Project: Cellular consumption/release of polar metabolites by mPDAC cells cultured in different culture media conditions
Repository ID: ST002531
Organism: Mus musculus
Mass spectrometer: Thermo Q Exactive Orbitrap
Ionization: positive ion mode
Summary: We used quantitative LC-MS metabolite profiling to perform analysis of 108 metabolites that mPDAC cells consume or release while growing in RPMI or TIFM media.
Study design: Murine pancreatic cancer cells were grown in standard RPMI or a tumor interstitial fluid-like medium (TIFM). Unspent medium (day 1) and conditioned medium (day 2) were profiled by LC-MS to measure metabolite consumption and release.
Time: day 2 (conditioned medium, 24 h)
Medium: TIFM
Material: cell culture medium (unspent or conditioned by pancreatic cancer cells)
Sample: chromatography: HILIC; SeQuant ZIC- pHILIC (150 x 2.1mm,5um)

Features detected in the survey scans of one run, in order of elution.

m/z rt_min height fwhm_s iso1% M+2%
313.176 6.00 2.2e5 13 - -
85.203 6.00 1.8e5 18 - -
137.070 6.02 5.1e5 15 - -
195.135 6.02 4.3e5 14 - -
355.165 6.02 3.3e5 9 - -
221.040 6.02 2.0e5 25 - -
469.808 6.02 2.0e5 24 - -
85.209 6.02 1.6e5 8 - -
129.066 6.02 1.5e5 8 - -
115.990 6.02 1.3e5 13 - -
269.138 6.04 6.4e5 13 - -
345.131 6.04 2.8e5 14 - -
142.273 6.06 3.3e5 5 - -
188.456 6.08 1.9e5 7 - -
74.223 6.08 1.7e5 15 - -
112.087 6.08 1.1e5 15 - -
132.115 6.10 7.6e5 11 - -
127.422 6.10 3.7e5 6 - -
74.214 6.10 1.1e5 15 - -
192.066 6.12 4.3e5 12 - -
201.160 6.12 4.0e5 24 - -
132.142 6.12 3.6e5 12 - -
350.419 6.12 2.3e5 28 - -
340.616 6.12 1.8e5 7 - -
470.441 6.12 1.7e5 12 - -
240.171 6.12 1.2e5 13 - -
102.889 6.12 1.2e5 12 - -
312.402 6.12 1.1e5 13 - -
115.975 6.12 1.1e5 7 - -
115.941 6.12 1.0e5 8 - -
134.118 6.14 8.2e5 22 - -
270.147 6.14 4.8e5 15 - -
280.166 6.14 2.9e5 28 - -
218.123 6.14 2.2e5 18 - -
384.588 6.14 1.4e5 8 - -
71.804 6.14 9.2e4 8 - -
74.196 6.14 8.4e4 7 - -
343.191 6.16 6.9e5 13 - -
79.029 6.16 3.7e5 41 - -
75.032 6.16 2.3e5 14 - -
